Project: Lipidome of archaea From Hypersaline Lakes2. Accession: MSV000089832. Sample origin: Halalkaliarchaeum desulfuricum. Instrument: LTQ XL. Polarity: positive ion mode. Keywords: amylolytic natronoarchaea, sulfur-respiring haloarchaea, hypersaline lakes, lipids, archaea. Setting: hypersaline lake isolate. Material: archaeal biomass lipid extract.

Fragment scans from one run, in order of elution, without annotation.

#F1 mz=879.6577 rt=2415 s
[861.8626 12];
[860.8347 13];
[859.7134 14];
[604.4542 9];
[603.3506 47];
[602.3549 14];
[601.4852 37];
[600.6119 22];
[599.3815 32];
[585.4194 40];
[584.4091 8];
[583.4241 39];
[582.4382 15];
[581.4786 45];
[571.3891 9];
[449.4619 7];
[323.1561 15];
[305.0066 38];
[291.0334 7];
[250.1749 7];
[249.1346 100];
[231.0882 27]

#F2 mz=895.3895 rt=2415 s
[878.6479 23];
[877.6350 100];
[876.8525 43];
[875.6966 62];
[864.7491 11];
[863.7164 46];
[862.8391 21];
[861.6887 31];
[709.8260 4];
[621.4243 48];
[619.5117 7];
[617.3856 7];
[603.4424 6];
[601.4388 8];
[600.3201 5];
[599.3813 21];
[581.3506 5];
[341.1672 8];
[323.2259 5];
[305.2117 7];
[249.0245 54];
[231.0345 7]

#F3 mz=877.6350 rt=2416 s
[859.6575 19];
[793.5209 6];
[709.7207 6];
[627.7459 4];
[603.4317 5];
[602.5543 4];
[601.4629 41];
[600.3976 19];
[599.3321 100];
[583.5310 29];
[582.3834 15];
[581.3898 79];
[569.5701 6];
[555.7719 5];
[525.5012 6];
[323.1212 11];
[315.3710 5];
[305.1582 41];
[291.2292 10];
[249.0334 72];
[231.0263 13];
[217.1045 6]

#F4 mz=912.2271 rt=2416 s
[909.7485 32];
[895.6387 16];
[894.4819 16];
[893.5502 100];
[892.8235 27];
[891.7166 16];
[853.1639 9];
[677.9786 10];
[664.8979 9];
[644.7032 14];
[643.7786 12];
[639.3602 61];
[637.5287 20];
[621.2817 46];
[619.5443 24];
[618.6983 36];
[617.2043 20];
[616.2590 13];
[615.0634 25];
[363.2092 17];
[341.0776 79];
[291.1593 10]

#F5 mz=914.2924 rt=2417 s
[897.7463 9];
[896.6859 6];
[895.6675 53];
[895.0223 31];
[894.3991 10];
[893.7833 6];
[883.6688 17];
[803.7824 7];
[747.8264 13];
[667.7940 16];
[641.5272 81];
[639.3989 78];
[637.3962 69];
[621.4605 100];
[619.2748 41];
[618.6580 58];
[617.1556 43];
[616.4952 19];
[453.3690 9];
[363.0914 59];
[341.1533 68];
[271.1247 14]

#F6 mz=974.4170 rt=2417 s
[971.8632 12];
[957.8376 7];
[956.7245 10];
[955.8413 32];
[954.6755 100];
[953.6797 92];
[942.7587 5];
[941.8565 19];
[940.6542 49];
[939.6768 37];
[804.8922 4];
[803.9818 4];
[699.7418 3];
[697.3260 7];
[696.4382 4];
[695.6160 4];
[694.4072 5];
[683.2119 3];
[416.1887 7];
[341.1605 9];
[249.1016 23];
[231.1047 6]

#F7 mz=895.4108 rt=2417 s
[878.6475 12];
[877.6003 100];
[876.5692 24];
[875.6018 71];
[864.7592 7];
[863.6190 42];
[862.8124 16];
[861.6561 32];
[621.4999 36];
[619.4639 8];
[617.3171 8];
[601.4489 6];
[600.3820 3];
[599.3326 17];
[585.3642 3];
[581.5600 5];
[555.6388 3];
[341.1626 8];
[323.1586 5];
[304.9993 7];
[249.0622 44];
[231.1315 6]

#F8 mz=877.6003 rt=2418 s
[859.8047 29];
[857.5574 8];
[793.6753 9];
[765.5703 6];
[723.6524 7];
[709.6691 7];
[603.3905 6];
[602.4277 7];
[601.4956 35];
[600.4634 15];
[599.4377 100];
[583.4042 21];
[582.4362 18];
[581.4648 87];
[567.5120 9];
[333.4135 20];
[323.1094 8];
[305.0984 44];
[291.2266 11];
[249.0066 74];
[231.0995 12];
[217.0717 6]

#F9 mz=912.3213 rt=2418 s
[910.5820 11];
[909.6517 26];
[895.5556 27];
[894.7480 43];
[893.7615 88];
[892.8476 33];
[891.5544 19];
[881.6796 8];
[875.3921 13];
[646.8173 11];
[639.5041 57];
[637.2362 31];
[621.4291 90];
[620.6436 9];
[618.9539 83];
[617.2413 50];
[616.6030 15];
[615.2509 26];
[608.7992 12];
[529.6312 13];
[363.1147 18];
[341.1519 100]

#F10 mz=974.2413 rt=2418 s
[971.8687 11];
[956.6733 3];
[955.7099 20];
[954.7944 70];
[953.7141 100];
[942.8972 4];
[941.8196 11];
[940.8187 34];
[939.6614 48];
[805.5090 2];
[803.3279 3];
[700.5267 2];
[697.3050 8];
[695.2996 4];
[694.3824 7];
[693.4208 3];
[416.0942 3];
[250.0007 2];
[249.1383 28];
[231.1851 3]

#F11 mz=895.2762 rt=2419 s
[878.7250 9];
[877.6213 100];
[876.6431 34];
[875.5845 74];
[864.6343 5];
[863.6285 44];
[862.5923 18];
[861.5845 33];
[621.3968 35];
[619.5164 5];
[617.3361 6];
[603.4625 4];
[601.5265 6];
[600.5358 4];
[599.4080 20];
[585.4730 5];
[581.4307 4];
[341.1906 9];
[323.0677 5];
[305.1459 8];
[249.0296 45];
[231.1303 6]

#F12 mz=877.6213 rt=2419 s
[859.8807 23];
[859.1888 10];
[793.2095 7];
[603.4352 4];
[601.3989 27];
[600.3557 24];
[599.4069 100];
[583.4047 20];
[582.4805 19];
[581.3848 100];
[569.5275 11];
[567.5074 9];
[525.1870 7];
[333.3422 24];
[323.0831 10];
[315.3242 4];
[305.0656 51];
[291.1086 6];
[275.2563 5];
[249.0359 79];
[231.0465 14];
[217.0163 8]

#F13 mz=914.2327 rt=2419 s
[911.8333 4];
[897.7272 11];
[896.4304 4];
[895.5779 48];
[894.8613 23];
[893.8651 6];
[883.6912 16];
[803.7268 5];
[747.8244 12];
[667.6852 14];
[641.4605 60];
[639.3683 56];
[637.4409 47];
[621.3823 100];
[618.9470 86];
[618.0180 7];
[617.1304 42];
[616.3011 14];
[453.4083 9];
[363.1082 49];
[341.0862 72];
[271.0045 13]

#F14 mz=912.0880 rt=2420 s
[909.7599 33];
[895.9221 13];
[894.7471 18];
[893.6745 96];
[892.9268 19];
[892.2490 13];
[891.1443 14];
[865.5521 14];
[843.8455 7];
[645.8577 13];
[644.9162 9];
[639.4236 100];
[637.3353 36];
[621.3826 28];
[619.1392 51];
[617.6666 22];
[616.8970 25];
[615.1670 27];
[529.5234 13];
[363.1919 21];
[357.1929 7];
[341.1146 64]

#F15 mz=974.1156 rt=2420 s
[971.8056 11];
[956.7422 4];
[955.7185 18];
[954.7766 52];
[953.8039 100];
[943.6818 2];
[942.7224 2];
[941.8425 7];
[940.8323 23];
[939.7725 38];
[936.2642 2];
[835.6197 2];
[803.8422 2];
[699.4787 3];
[696.3256 5];
[695.3006 4];
[693.4592 2];
[587.8450 2];
[529.4838 3];
[416.1340 5];
[249.0984 14];
[231.0742 2]

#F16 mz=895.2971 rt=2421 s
[878.5795 12];
[877.6766 100];
[876.8514 60];
[875.7183 81];
[864.6671 5];
[863.6863 52];
[862.7458 21];
[861.6240 40];
[621.4171 52];
[619.4483 9];
[617.4674 9];
[603.4978 6];
[601.3967 6];
[599.3455 16];
[585.4440 5];
[581.3878 5];
[555.7562 5];
[341.0005 14];
[323.1031 9];
[305.1351 11];
[249.0677 57];
[231.0688 7]

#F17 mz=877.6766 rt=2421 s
[859.6514 24];
[857.7012 9];
[845.7822 5];
[793.5858 6];
[779.6028 8];
[765.5428 5];
[763.5423 5];
[737.5547 5];
[601.4129 28];
[600.5580 29];
[599.4041 100];
[583.3500 18];
[582.3992 16];
[581.4122 79];
[567.4226 9];
[555.8494 5];
[334.3317 5];
[323.0292 9];
[305.0159 41];
[291.1459 6];
[249.1561 66];
[231.0740 13]

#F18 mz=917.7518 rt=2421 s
[915.7629 11];
[899.6538 3];
[885.5861 2];
[883.8318 2];
[644.4271 26];
[643.4871 100];
[642.5817 31];
[641.4648 90];
[640.4234 17];
[639.4052 65];
[638.5562 8];
[637.3888 20];
[364.2538 5];
[363.1456 80];
[270.9763 7]

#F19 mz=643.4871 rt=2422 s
[641.4123 12];
[625.3793 5];
[623.3986 2];
[611.4368 6];
[531.4431 3];
[475.4166 3];
[457.4061 7];
[455.4911 3];
[364.0924 5];
[363.0366 100];
[289.0526 3];
[271.1262 17];
[209.0370 5]

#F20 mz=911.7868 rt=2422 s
[909.9227 37];
[908.8199 28];
[901.5215 22];
[894.7471 22];
[893.7985 99];
[893.0274 100];
[891.7368 39];
[853.1092 14];
[644.8965 16];
[643.8086 16];
[639.5681 52];
[638.8937 13];
[637.4828 58];
[619.3318 52];
[618.5463 22];
[617.3229 48];
[616.5665 16];
[615.0168 46];
[608.8318 13];
[607.7464 19];
[529.4688 15];
[341.0714 75]

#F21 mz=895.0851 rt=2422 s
[877.7222 90];
[876.7426 58];
[875.6545 100];
[863.6245 43];
[862.6675 23];
[861.6739 50];
[859.8143 4];
[709.7281 4];
[621.4070 16];
[619.4359 5];
[617.3842 6];
[601.4240 6];
[600.4275 6];
[599.3604 20];
[585.2812 7];
[581.3865 6];
[555.5843 4];
[341.2157 9];
[323.1743 8];
[305.1062 7];
[249.0224 52];
[231.1433 6]

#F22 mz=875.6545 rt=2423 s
[857.7005 18];
[856.9785 5];
[793.4119 9];
[763.3649 9];
[749.6933 6];
[723.7018 8];
[627.7626 5];
[600.4699 20];
[599.3928 100];
[583.4848 5];
[582.4620 25];
[581.4954 82];
[567.4359 10];
[334.3804 5];
[333.3048 24];
[323.2128 6];
[305.1282 40];
[291.1963 6];
[277.3295 11];
[249.1405 77];
[231.0533 19];
[217.0660 8]

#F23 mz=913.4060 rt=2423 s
[911.8155 3];
[910.8610 5];
[895.3842 50];
[894.4365 8];
[893.6782 6];
[892.6040 3];
[803.5711 3];
[747.6298 3];
[640.5289 5];
[639.4385 29];
[638.7148 6];
[637.4847 8];
[621.4023 100];
[619.0987 72];
[618.2214 7];
[617.2925 33];
[616.6309 28];
[615.4490 3];
[363.0506 6];
[342.2267 3];
[341.1992 81];
[323.2201 2]

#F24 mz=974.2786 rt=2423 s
[971.8199 9];
[957.8439 3];
[956.9158 5];
[955.8842 18];
[954.7598 81];
[953.6607 100];
[942.9411 4];
[941.8459 11];
[940.7127 39];
[939.7366 49];
[803.9238 4];
[724.8834 3];
[697.2725 3];
[696.3975 3];
[695.4222 6];
[694.3393 4];
[673.3882 2];
[663.5837 3];
[588.9726 4];
[416.0854 3];
[249.1147 25];
[230.9879 3]

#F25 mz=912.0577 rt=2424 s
[909.7097 10];
[895.4459 9];
[894.6435 35];
[893.8100 65];
[893.1030 51];
[892.1722 23];
[819.9002 5];
[664.4570 5];
[643.8315 11];
[639.4553 97];
[638.4596 7];
[637.2504 21];
[621.5701 6];
[619.3928 36];
[618.6152 25];
[617.3488 21];
[616.7120 14];
[615.0810 39];
[614.3307 8];
[608.8037 6];
[363.0390 33];
[341.1689 100]

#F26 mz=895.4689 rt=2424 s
[878.5971 20];
[877.6938 100];
[876.8261 65];
[875.7761 84];
[864.6487 9];
[863.6978 45];
[862.7221 23];
[861.6606 42];
[621.4020 91];
[619.3912 16];
[617.4086 12];
[603.5394 7];
[601.4334 6];
[600.4864 6];
[599.3519 22];
[585.4506 6];
[555.7304 6];
[341.1086 21];
[323.1726 13];
[305.2358 10];
[249.0456 55];
[231.1201 7]

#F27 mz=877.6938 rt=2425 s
[859.6653 23];
[858.6652 6];
[857.8702 5];
[845.8586 7];
[763.5539 5];
[603.3940 5];
[601.3036 22];
[600.4140 38];
[599.3342 100];
[583.5170 21];
[582.3636 20];
[581.3369 76];
[567.3423 8];
[555.6568 4];
[333.4134 12];
[323.1483 14];
[305.1619 36];
[291.2064 4];
[277.2839 8];
[249.0603 77];
[230.9563 11];
[217.0349 7]

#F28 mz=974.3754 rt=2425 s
[972.6831 6];
[971.7325 8];
[956.7944 7];
[955.8523 18];
[954.6577 83];
[953.7141 100];
[942.7560 4];
[941.7229 7];
[940.7238 32];
[939.8019 43];
[913.8310 2];
[912.0330 4];
[803.5455 2];
[701.6093 3];
[697.4074 4];
[695.3349 2];
[694.3934 2];
[663.6738 3];
[561.7474 2];
[331.1278 3];
[249.1348 23];
[231.1606 3]

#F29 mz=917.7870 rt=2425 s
[915.7658 11];
[899.6660 3];
[897.6039 2];
[885.6692 3];
[883.6071 3];
[669.7171 2];
[649.7831 2];
[644.4915 19];
[643.4907 84];
[642.4516 24];
[641.3599 100];
[640.4400 17];
[639.4099 61];
[638.5833 11];
[637.4167 26];
[364.1613 4];
[363.1193 82];
[271.0399 7]

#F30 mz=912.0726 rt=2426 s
[909.8052 15];
[901.1586 4];
[895.8268 6];
[894.6964 23];
[893.6718 64];
[892.9677 48];
[879.7982 5];
[639.4669 76];
[638.4721 5];
[637.3469 23];
[636.7256 4];
[621.5366 4];
[619.3611 28];
[618.7393 22];
[618.1054 5];
[617.1457 21];
[616.2841 15];
[615.0308 49];
[529.7746 6];
[363.1544 17];
[341.1136 100];
[291.2329 4]
